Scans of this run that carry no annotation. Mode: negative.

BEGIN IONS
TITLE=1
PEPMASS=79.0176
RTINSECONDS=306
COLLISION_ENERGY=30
40.9398 17
50.0790 19
79.0173 100
END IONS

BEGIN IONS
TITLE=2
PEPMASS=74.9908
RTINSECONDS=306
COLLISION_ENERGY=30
47.5446 27
56.0398 30
57.9935 96
59.2856 26
59.5909 31
59.7418 28
59.9673 31
74.9908 100
END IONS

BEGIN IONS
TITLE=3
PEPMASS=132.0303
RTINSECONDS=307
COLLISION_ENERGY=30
43.0190 3
71.0138 35
72.9930 8
89.0243 7
115.0036 100
END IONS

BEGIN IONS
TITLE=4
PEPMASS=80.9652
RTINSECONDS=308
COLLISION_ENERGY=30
40.0194 8
80.9652 100
END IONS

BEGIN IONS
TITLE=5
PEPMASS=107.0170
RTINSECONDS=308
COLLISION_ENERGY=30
50.0008 7
66.0099 18
89.0066 50
107.0171 100
END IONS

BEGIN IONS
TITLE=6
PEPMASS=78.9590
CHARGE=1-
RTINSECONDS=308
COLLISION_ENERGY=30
41.2721 2
46.5943 2
51.7966 2
63.3272 1
78.9592 100
END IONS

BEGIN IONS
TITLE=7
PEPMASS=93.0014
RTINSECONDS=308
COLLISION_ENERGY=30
65.0144 74
66.0097 100
74.9907 95
END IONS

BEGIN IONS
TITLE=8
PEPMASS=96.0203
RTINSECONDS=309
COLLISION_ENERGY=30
76.9700 100
77.9696 10
78.9668 4
96.0204 3
END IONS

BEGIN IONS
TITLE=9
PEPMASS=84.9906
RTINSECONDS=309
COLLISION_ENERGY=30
41.9985 15
44.0488 11
84.9909 100
END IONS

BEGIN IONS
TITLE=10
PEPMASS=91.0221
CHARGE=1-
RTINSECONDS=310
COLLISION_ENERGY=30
44.0225 1
50.0036 31
59.0137 7
65.0144 2
66.0097 1
74.9907 49
91.0222 100
END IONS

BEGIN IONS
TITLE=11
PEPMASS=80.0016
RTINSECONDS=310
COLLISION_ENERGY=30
40.0194 11
80.0016 100
END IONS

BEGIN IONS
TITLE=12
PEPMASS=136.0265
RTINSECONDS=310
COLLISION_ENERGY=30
66.0098 10
78.9592 3
93.0205 8
94.9806 10
108.0315 7
109.9420 100
136.0264 10
END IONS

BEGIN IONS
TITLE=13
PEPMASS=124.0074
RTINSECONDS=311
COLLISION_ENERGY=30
41.9984 32
78.9591 84
79.9576 57
94.9809 52
95.0355 15
95.9766 16
100.0988 15
124.0072 100
END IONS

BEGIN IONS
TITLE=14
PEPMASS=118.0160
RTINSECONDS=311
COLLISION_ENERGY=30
72.0091 4
74.0247 100
75.0088 4
76.9700 48
94.9805 7
101.0064 7
118.0159 4
END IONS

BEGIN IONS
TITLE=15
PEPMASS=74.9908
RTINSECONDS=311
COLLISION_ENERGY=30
41.9987 49
53.3848 34
57.9934 100
69.8717 33
74.9904 95
END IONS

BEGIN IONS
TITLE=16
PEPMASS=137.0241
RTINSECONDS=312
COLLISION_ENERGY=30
41.9985 10
47.0041 4
66.0098 25
76.9701 9
78.9590 19
80.9652 4
93.0209 18
93.0345 7
94.9805 59
109.0158 8
109.9420 100
110.9455 9
111.9374 95
137.0253 8
END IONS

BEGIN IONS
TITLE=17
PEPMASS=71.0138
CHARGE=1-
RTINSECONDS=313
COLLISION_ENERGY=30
41.0032 18
71.0139 100
END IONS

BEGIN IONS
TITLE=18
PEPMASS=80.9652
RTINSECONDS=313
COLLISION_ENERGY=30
40.0192 6
80.9651 100
END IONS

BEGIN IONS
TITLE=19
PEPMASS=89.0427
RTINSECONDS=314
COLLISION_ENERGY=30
43.0189 9
59.0138 2
60.9931 100
89.0428 48
END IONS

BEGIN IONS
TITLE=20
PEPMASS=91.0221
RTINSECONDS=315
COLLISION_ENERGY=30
50.0036 24
59.0139 8
60.9933 3
61.9966 2
62.9975 4
65.0147 3
74.9908 54
91.0223 100
END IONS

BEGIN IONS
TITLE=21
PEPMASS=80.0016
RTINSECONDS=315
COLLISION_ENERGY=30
40.0193 18
80.0016 100
END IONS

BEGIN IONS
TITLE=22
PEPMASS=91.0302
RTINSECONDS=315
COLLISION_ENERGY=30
50.0037 20
59.0140 5
67.0138 4
74.9907 91
91.0302 100
END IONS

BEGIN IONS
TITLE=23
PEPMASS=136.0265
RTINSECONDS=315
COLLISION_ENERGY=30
66.0098 17
76.9699 2
78.9591 5
93.0206 14
93.0345 2
94.9807 11
108.0316 7
109.0154 3
109.9421 100
136.0267 12
END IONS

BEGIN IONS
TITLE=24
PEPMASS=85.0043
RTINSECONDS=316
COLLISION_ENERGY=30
41.9986 26
85.0042 100
END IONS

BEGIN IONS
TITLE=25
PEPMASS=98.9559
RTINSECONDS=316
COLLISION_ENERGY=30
41.9986 2
80.9634 2
98.9562 100
END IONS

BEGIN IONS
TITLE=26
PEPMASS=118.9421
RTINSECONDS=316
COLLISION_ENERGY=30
60.9751 5
66.0098 3
72.0091 3
74.0247 78
75.0087 5
76.9700 100
93.0206 7
94.9806 17
101.0064 18
117.0015 5
118.9421 42
END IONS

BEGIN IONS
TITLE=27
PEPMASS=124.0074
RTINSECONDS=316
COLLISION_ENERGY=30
46.9796 10
47.9996 8
78.9592 11
79.9574 39
81.0451 8
94.9806 12
95.0135 9
96.9598 12
124.0070 100
END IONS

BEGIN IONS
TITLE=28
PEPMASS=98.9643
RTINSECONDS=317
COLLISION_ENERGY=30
97.9591 8
98.0248 2
98.9561 100
98.9644 17
99.0202 1
END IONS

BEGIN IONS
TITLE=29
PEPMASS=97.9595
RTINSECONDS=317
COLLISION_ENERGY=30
78.9590 100
78.9667 44
97.9589 76
END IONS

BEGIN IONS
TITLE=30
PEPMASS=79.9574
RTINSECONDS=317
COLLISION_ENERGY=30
40.0192 17
71.1484 7
73.4894 7
79.9574 100
END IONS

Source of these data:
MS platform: Thermo Orbitrap Exploris 120
Study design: Untargeted metabolomics of wild-type and CRISPR TIGAR-knockout HT-29 Cl.16E goblet-like colon cells grown in bicarbonate-free DMEM with dialyzed serum. The design compares knockout with wild type, three biological replicates each, to see effects on the pentose phosphate pathway.
This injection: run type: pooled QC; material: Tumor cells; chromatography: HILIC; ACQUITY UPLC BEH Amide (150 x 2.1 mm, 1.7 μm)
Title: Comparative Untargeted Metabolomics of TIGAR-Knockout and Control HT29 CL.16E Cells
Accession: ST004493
